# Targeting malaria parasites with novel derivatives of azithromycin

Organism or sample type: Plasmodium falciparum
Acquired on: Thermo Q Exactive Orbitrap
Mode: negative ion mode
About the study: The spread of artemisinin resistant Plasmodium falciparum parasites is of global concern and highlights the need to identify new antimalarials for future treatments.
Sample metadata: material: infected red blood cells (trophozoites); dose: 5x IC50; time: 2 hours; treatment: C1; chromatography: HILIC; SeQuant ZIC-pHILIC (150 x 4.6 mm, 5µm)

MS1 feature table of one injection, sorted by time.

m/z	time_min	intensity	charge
532.747	18.17	3.4e4	-
260.893	18.19	5.2e4	-
323.139	18.19	3.8e4	-
396.821	18.19	3.7e4	-
88.988	18.21	7.9e4	-
316.849	18.21	3.3e4	-
226.896	18.24	3.3e4	-
254.876	18.28	1.2e5	-
294.180	18.28	5.6e4	-
450.833	18.28	3.6e4	-
175.061	18.28	3.3e4	-
174.909	18.29	1.1e5	-
240.879	18.29	5.1e4	-
570.787	18.29	3.6e4	-
450.817	18.38	4.4e4	-
592.759	18.38	3.7e4	-
98.956	18.39	7.0e4	-
336.870	18.39	4.6e4	-
270.839	18.39	3.2e4	-
352.841	18.41	5.6e4	-
434.851	18.41	3.6e4	-
314.896	18.43	7.9e4	-
374.822	18.43	4.5e4	-
548.794	18.43	3.2e4	-
274.855	18.43	3.1e4	-
152.987	18.44	4.8e4	-
208.884	18.44	4.3e4	-
494.778	18.46	5.2e4	-
488.767	18.46	3.5e4	-
94.981	18.51	1.5e5	-
134.916	18.51	1.4e5	-
775.467	18.51	1.3e5	-
96.955	18.51	3.6e4	-
472.790	18.53	9.5e4	-
630.695	18.55	3.0e4	-
254.866	18.56	1.3e5	-
551.298	18.56	9.3e4	1
570.764	18.56	6.9e4	-
330.853	18.58	7.2e4	-
428.825	18.58	3.9e4	-
176.917	18.60	3.4e4	-
238.890	18.61	1.5e5	-
314.878	18.61	1.2e5	-
186.965	18.61	1.1e5	-
174.938	18.61	1.1e5	-
548.780	18.61	4.5e4	-
488.756	18.61	3.9e4	-
668.737	18.61	3.9e4	-
640.380	18.61	3.9e4	-
478.800	18.61	3.8e4	-
608.715	18.61	3.7e4	-
532.816	18.61	3.4e4	-
254.904	18.61	3.3e4	-
604.071	18.61	3.2e4	-
98.956	18.63	1.2e5	-
218.906	18.63	1.0e5	-
776.470	18.63	6.0e4	-
136.940	18.63	3.6e4	-
354.062	18.65	2.0e5	1
450.807	18.65	8.6e4	-
200.987	18.65	3.8e4	-
586.734	18.65	3.4e4	-
510.743	18.65	3.4e4	-
614.727	18.65	3.4e4	-
576.772	18.65	3.2e4	-
456.816	18.66	6.7e4	-
330.844	18.66	6.0e4	-
195.927	18.66	5.2e4	-
196.932	18.68	7.2e4	-
234.880	18.68	3.3e4	-
336.860	18.70	1.4e5	-
554.794	18.70	5.4e4	-
690.716	18.70	3.5e4	-
323.128	18.71	1.3e5	1
232.874	18.71	9.5e4	-
592.745	18.71	5.8e4	-
136.953	18.71	5.6e4	-
246.977	18.71	4.8e4	-
260.873	18.73	5.9e4	-
494.772	18.73	5.0e4	-
308.048	18.75	5.3e4	-
294.848	18.75	4.0e4	-
196.886	18.75	3.9e4	-
276.847	18.75	3.4e4	-
138.971	18.76	1.3e5	-
129.020	18.78	9.8e4	-
396.797	18.78	4.1e4	-
168.982	18.78	3.4e4	-
488.760	18.78	3.4e4	-
352.833	18.80	7.5e4	-
196.895	18.80	3.2e4	-
254.856	18.83	9.6e4	-
576.780	18.83	3.2e4	-
208.938	18.85	6.8e4	-
180.943	18.85	6.7e4	-
418.784	18.86	3.2e4	-
216.981	18.88	3.3e4	-
516.753	18.88	3.0e4	-
315.157	18.90	4.3e4	1
192.910	18.93	1.8e5	-
